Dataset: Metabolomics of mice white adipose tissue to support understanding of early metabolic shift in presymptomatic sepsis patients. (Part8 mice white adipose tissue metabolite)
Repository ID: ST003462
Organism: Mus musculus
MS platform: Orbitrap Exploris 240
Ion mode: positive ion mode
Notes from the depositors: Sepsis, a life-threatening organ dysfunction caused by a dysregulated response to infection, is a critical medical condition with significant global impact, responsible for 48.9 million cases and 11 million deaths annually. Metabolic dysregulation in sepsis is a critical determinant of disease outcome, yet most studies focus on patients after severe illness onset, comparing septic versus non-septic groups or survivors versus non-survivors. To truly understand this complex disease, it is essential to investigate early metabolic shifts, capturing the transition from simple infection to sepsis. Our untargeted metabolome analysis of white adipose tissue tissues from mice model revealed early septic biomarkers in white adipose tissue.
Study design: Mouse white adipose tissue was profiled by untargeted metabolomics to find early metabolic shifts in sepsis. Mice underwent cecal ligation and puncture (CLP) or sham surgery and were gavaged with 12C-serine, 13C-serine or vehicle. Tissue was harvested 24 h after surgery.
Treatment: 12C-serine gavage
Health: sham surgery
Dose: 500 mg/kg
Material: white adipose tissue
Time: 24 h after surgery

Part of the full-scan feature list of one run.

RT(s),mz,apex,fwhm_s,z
369,314.181,6.2e5,3,-
369,188.071,2.6e5,3,-
369,282.170,1.9e5,4,-
369,205.097,1.4e5,3,-
369,405.777,7.1e4,5,-
369,185.081,6.7e4,3,-
370,179.128,2.1e5,3,-
370,445.636,1.2e5,6,3
370,184.144,1.0e5,5,-
370,111.044,5.6e4,19,-
370,201.110,5.4e4,3,-
370,87.044,1.3e5,8,-
370,708.076,1.2e5,3,3
370,531.560,8.5e4,3,-
370,433.791,6.4e4,4,-
371,209.138,4.9e5,3,-
371,177.076,1.2e5,4,-
372,113.060,4.5e5,47,1
372,171.115,2.4e5,3,-
372,109.101,1.6e5,3,-
372,185.115,1.2e5,3,-
372,127.125,7.6e4,3,-
372,156.152,7.0e4,3,-
373,135.102,5.0e5,3,-
373,73.065,3.0e5,3,-
373,374.239,3.0e5,5,1
373,305.157,1.3e5,3,-
373,173.081,1.1e5,3,-
373,190.107,1.1e5,3,-
373,152.107,6.3e4,50,-
373,137.060,5.3e4,5,-
374,432.280,1.7e5,3,-
374,357.212,1.6e5,4,-
375,372.187,3.7e5,4,-
376,187.144,1.7e5,4,-
376,170.117,1.2e5,4,-
377,209.138,5.5e5,3,-
377,133.076,2.3e5,3,-
377,157.086,1.4e5,6,-
377,69.070,9.2e4,17,-
377,103.075,7.6e4,22,-
377,129.091,5.9e4,18,-
377,83.085,6.6e4,24,-
378,122.096,3.4e5,3,-
378,330.212,2.4e5,3,-
378,341.181,1.7e5,3,-
378,183.050,1.7e5,4,-
378,197.066,1.5e5,9,-
378,191.017,1.0e5,3,-
378,165.040,8.5e4,6,-
378,320.207,7.7e4,3,-
378,263.149,6.9e4,4,-
378,360.238,6.5e4,5,-
378,248.149,5.6e4,3,-
379,294.861,4.4e5,3,3
379,227.175,3.9e5,5,1
379,231.170,8.4e4,3,-
379,145.086,6.4e4,4,-
379,169.086,3.6e5,4,1
379,187.097,1.6e5,4,-
379,109.065,1.5e5,6,-
379,344.207,1.4e5,3,-
379,204.123,1.3e5,3,-
379,476.306,9.5e4,2,-
380,183.102,5.4e5,5,1
380,165.091,1.3e5,21,-
380,199.144,1.3e5,4,-
380,284.170,1.2e5,3,-
380,158.096,1.2e5,158,-
380,388.233,1.1e5,2,-
380,267.144,9.3e4,4,-
380,152.020,9.1e4,4,-
380,266.148,8.3e4,3,-
380,218.139,6.4e4,6,-
380,201.112,5.8e4,21,-
381,278.186,3.5e5,3,2
381,239.137,2.1e5,3,-
381,172.133,2.0e5,4,-
381,318.191,1.2e5,3,-
381,211.094,7.3e4,25,-
381,167.107,3.8e5,5,1
381,225.110,2.8e5,5,1
381,418.265,2.8e5,4,1
381,185.117,2.0e5,4,-
381,156.138,1.9e5,3,-
381,223.094,1.1e5,20,-
381,149.023,7.9e4,6,-
381,342.170,5.5e4,3,-
381,112.112,5.3e4,3,-
381,149.096,5.2e4,19,-
382,503.325,4.0e5,3,1
382,252.166,3.4e5,3,2
382,85.065,1.8e5,7,-
382,253.227,1.3e5,2,-
382,287.081,7.9e4,3,-
382,103.050,5.7e4,66,-
383,253.164,5.0e5,4,-
383,416.213,3.5e5,3,-
383,188.152,3.2e5,2,-
383,416.228,2.5e5,3,1
